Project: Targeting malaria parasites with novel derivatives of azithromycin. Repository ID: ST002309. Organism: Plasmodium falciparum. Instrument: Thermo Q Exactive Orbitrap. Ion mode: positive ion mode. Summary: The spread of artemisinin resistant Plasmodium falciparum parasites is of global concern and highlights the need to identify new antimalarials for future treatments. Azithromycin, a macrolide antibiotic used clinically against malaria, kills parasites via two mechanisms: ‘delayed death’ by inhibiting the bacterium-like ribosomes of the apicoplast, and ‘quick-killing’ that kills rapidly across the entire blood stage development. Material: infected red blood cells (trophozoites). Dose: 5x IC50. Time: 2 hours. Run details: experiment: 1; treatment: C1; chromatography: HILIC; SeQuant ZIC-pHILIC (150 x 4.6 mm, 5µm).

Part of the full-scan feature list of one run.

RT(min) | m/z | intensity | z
15.04 | 87.044 | 6.4e5 | -
15.09 | 104.071 | 6.8e6 | 1
15.11 | 336.048 | 3.1e5 | 1
15.16 | 245.113 | 1.1e7 | 1
15.17 | 155.043 | 1.4e6 | 1
15.19 | 133.061 | 3.4e6 | 1
15.19 | 177.025 | 2.3e5 | -
15.21 | 244.165 | 1.9e6 | 1
15.21 | 171.017 | 1.2e6 | -
15.21 | 456.200 | 2.2e5 | 1
15.27 | 608.089 | 2.6e5 | 1
15.37 | 341.193 | 2.8e5 | -
15.43 | 248.160 | 2.5e5 | -
15.53 | 231.097 | 1.3e7 | 1
15.53 | 428.036 | 6.0e5 | -
15.58 | 229.022 | 4.2e5 | 1
15.58 | 191.066 | 4.1e5 | 1
15.65 | 179.982 | 2.8e5 | -
15.66 | 142.026 | 5.6e5 | -
15.70 | 250.051 | 9.8e5 | 1
15.70 | 106.050 | 5.1e5 | 1
15.73 | 359.156 | 5.1e5 | 1
15.80 | 284.171 | 1.4e6 | 1
15.83 | 485.199 | 3.7e6 | 1
15.89 | 308.091 | 1.2e6 | 1
15.94 | 98.984 | 4.4e5 | -
16.04 | 196.961 | 1.9e6 | -
16.04 | 98.984 | 1.1e6 | -
16.07 | 319.072 | 4.3e5 | -
16.09 | 116.011 | 8.3e5 | -
16.23 | 447.068 | 3.7e5 | 1
16.41 | 262.139 | 4.2e5 | 1
16.41 | 251.629 | 4.0e5 | -
16.46 | 174.896 | 5.7e5 | -
16.46 | 399.144 | 5.5e5 | 1
16.47 | 156.077 | 1.7e6 | -
16.49 | 284.171 | 5.4e5 | 1
16.57 | 310.829 | 3.0e5 | -
16.82 | 102.128 | 3.7e5 | -
16.82 | 212.852 | 3.0e5 | -
16.84 | 94.930 | 2.3e5 | -
16.95 | 250.051 | 8.1e5 | -
16.98 | 176.875 | 3.1e5 | -
17.02 | 372.545 | 3.1e5 | 2
17.07 | 219.026 | 1.2e6 | 1
17.07 | 198.097 | 3.9e5 | -
17.20 | 374.156 | 1.0e6 | 1
17.35 | 177.050 | 2.7e5 | 1
17.55 | 613.158 | 2.6e5 | 1
18.04 | 227.677 | 2.2e5 | -
18.58 | 308.091 | 5.7e5 | 1
19.77 | 131.118 | 5.9e5 | -
20.06 | 331.254 | 2.2e5 | -
20.68 | 357.249 | 4.4e5 | 1
20.73 | 179.128 | 3.4e5 | 2
20.98 | 309.165 | 8.5e5 | -
21.29 | 203.150 | 5.0e5 | -
21.38 | 189.160 | 2.4e6 | 1
22.05 | 133.097 | 5.5e5 | 1
22.68 | 147.113 | 5.3e6 | 1
22.68 | 130.086 | 9.0e5 | 1
22.70 | 169.095 | 5.3e5 | 1
24.09 | 175.119 | 5.4e6 | 1
27.54 | 212.095 | 8.5e6 | 1
27.54 | 226.180 | 3.9e5 | -
27.56 | 349.264 | 3.5e5 | -
27.61 | 111.117 | 2.8e5 | -
27.64 | 149.023 | 1.2e6 | 1
27.65 | 199.169 | 9.2e5 | -
27.65 | 217.180 | 7.1e5 | -
27.65 | 327.008 | 6.6e5 | -
27.65 | 329.005 | 6.0e5 | -
27.65 | 249.185 | 2.6e5 | -
27.67 | 158.154 | 9.9e5 | -
27.67 | 223.096 | 4.5e5 | -
27.68 | 116.107 | 4.6e5 | -
27.68 | 114.091 | 4.3e5 | -
27.68 | 430.887 | 3.8e5 | -
27.68 | 129.127 | 3.5e5 | -
27.68 | 447.915 | 2.9e5 | -
27.70 | 279.159 | 2.6e6 | -
27.70 | 192.138 | 1.9e6 | -
27.70 | 276.195 | 1.5e6 | 1
27.70 | 393.311 | 7.6e5 | -
27.70 | 497.337 | 7.6e5 | -
27.70 | 209.164 | 6.6e5 | -
27.70 | 172.133 | 2.9e5 | -
27.70 | 142.123 | 2.8e5 | -
27.70 | 205.086 | 2.6e5 | -
27.71 | 218.110 | 3.8e5 | -
27.71 | 173.081 | 2.5e5 | -
27.71 | 449.912 | 2.4e5 | -
27.71 | 428.890 | 2.3e5 | -
27.71 | 191.164 | 2.2e5 | -
27.73 | 234.077 | 6.3e5 | -
27.73 | 310.243 | 2.6e5 | -
27.75 | 304.248 | 5.5e5 | -
27.75 | 280.162 | 5.0e5 | -
27.75 | 313.143 | 4.8e5 | -
27.75 | 230.247 | 4.1e5 | -
27.75 | 498.341 | 3.3e5 | -
27.75 | 453.447 | 3.2e5 | -
27.75 | 340.327 | 2.9e5 | -
27.75 | 360.181 | 2.2e5 | -
27.76 | 193.142 | 3.3e5 | -
27.76 | 432.885 | 2.9e5 | -
27.76 | 187.144 | 2.9e5 | -
27.76 | 194.154 | 2.5e5 | -
27.78 | 228.179 | 8.1e6 | -
27.78 | 217.107 | 4.1e6 | -
27.78 | 234.133 | 2.4e6 | 1
27.78 | 400.243 | 5.1e5 | -
27.78 | 243.206 | 4.6e5 | -
27.78 | 214.180 | 2.5e5 | -
27.78 | 764.639 | 2.5e5 | -
27.78 | 730.543 | 2.3e5 | -
27.78 | 171.113 | 2.3e5 | -
27.79 | 738.623 | 5.8e5 | 1
27.79 | 462.350 | 4.4e5 | -
27.79 | 340.294 | 4.4e5 | -
27.81 | 272.233 | 5.3e5 | -
27.81 | 401.264 | 2.6e5 | -
27.81 | 405.198 | 2.5e5 | -
27.81 | 232.189 | 2.2e5 | -
27.82 | 383.216 | 4.6e5 | -
27.82 | 130.123 | 4.1e5 | -
27.82 | 215.175 | 3.1e5 | -
27.84 | 144.138 | 4.7e6 | 1
27.84 | 227.199 | 4.2e5 | -
27.84 | 204.171 | 2.5e5 | -
27.84 | 356.280 | 2.3e5 | -
27.85 | 725.573 | 2.2e5 | -
27.87 | 172.170 | 1.2e6 | -
27.87 | 498.402 | 6.7e5 | -
27.88 | 454.280 | 3.3e5 | -
27.90 | 227.175 | 6.1e7 | -
27.90 | 566.428 | 3.7e5 | -
27.90 | 340.094 | 3.4e5 | -
27.90 | 619.478 | 3.2e5 | -
27.92 | 472.376 | 2.0e6 | 1
27.92 | 453.584 | 2.5e5 | -
27.93 | 231.185 | 7.7e5 | -
27.93 | 229.181 | 6.5e5 | -
27.95 | 453.410 | 1.0e6 | -
27.95 | 100.112 | 5.2e5 | -
27.95 | 340.416 | 3.3e5 | -
27.96 | 724.570 | 6.8e5 | -
27.96 | 435.334 | 3.9e5 | -
27.96 | 462.852 | 3.2e5 | -
27.98 | 453.343 | 1.6e8 | -
27.98 | 331.253 | 1.3e6 | 1
27.98 | 113.334 | 5.0e5 | -
27.98 | 453.599 | 3.4e5 | -
27.98 | 340.426 | 3.3e5 | -
27.99 | 340.760 | 7.2e7 | -
27.99 | 343.305 | 5.9e5 | -
27.99 | 453.089 | 3.1e5 | -
28.01 | 249.206 | 4.2e5 | -
28.02 | 340.302 | 1.1e6 | 2
28.02 | 461.856 | 3.7e5 | -
28.02 | 453.104 | 2.3e5 | -
28.04 | 341.262 | 1.7e7 | -
28.04 | 471.373 | 1.1e7 | -
28.04 | 351.250 | 3.1e6 | 1
28.04 | 698.544 | 1.2e6 | -
28.04 | 331.755 | 8.2e5 | -
28.05 | 681.517 | 7.3e6 | -
28.05 | 701.493 | 5.2e6 | -
28.05 | 464.334 | 5.7e5 | -
28.07 | 85.064 | 4.7e5 | -
28.07 | 362.788 | 4.5e5 | -
28.07 | 679.390 | 4.2e5 | -
28.07 | 452.359 | 4.1e5 | -
28.08 | 340.216 | 1.2e6 | -
28.08 | 277.229 | 7.4e5 | -
28.08 | 340.315 | 5.7e5 | -
28.08 | 453.429 | 5.4e5 | -
28.08 | 143.118 | 2.8e5 | -
28.08 | 393.312 | 2.2e5 | -
28.10 | 454.346 | 4.5e7 | 1
28.10 | 702.495 | 2.0e6 | 1
28.10 | 410.326 | 5.3e5 | -
28.10 | 340.103 | 3.1e5 | -
28.10 | 213.177 | 2.3e5 | -
28.11 | 679.510 | 6.9e7 | 1
28.11 | 351.751 | 1.4e6 | -
28.11 | 342.265 | 4.6e5 | -
28.11 | 498.320 | 3.6e5 | -
28.13 | 340.259 | 1.7e8 | -
28.13 | 470.370 | 3.8e7 | -
28.13 | 696.537 | 1.1e7 | 1
28.13 | 453.845 | 4.0e6 | 1
28.13 | 475.325 | 2.9e6 | 1
28.13 | 682.518 | 1.2e6 | -
28.13 | 453.258 | 6.8e5 | -
28.13 | 362.241 | 5.8e5 | -
28.13 | 340.830 | 4.0e5 | -
28.13 | 464.837 | 3.5e5 | -
28.14 | 341.764 | 3.1e6 | -
28.14 | 276.728 | 2.0e6 | -
28.16 | 227.677 | 7.9e5 | -
28.21 | 362.742 | 3.7e5 | -
28.27 | 739.626 | 2.5e5 | -
28.30 | 121.072 | 2.6e5 | -
28.33 | 331.755 | 4.6e5 | -
28.36 | 231.124 | 6.7e5 | 1
28.44 | 215.129 | 7.7e5 | 1
28.50 | 122.060 | 3.8e5 | 1
28.90 | 190.086 | 3.0e5 | 1
29.50 | 151.032 | 1.7e6 | 1
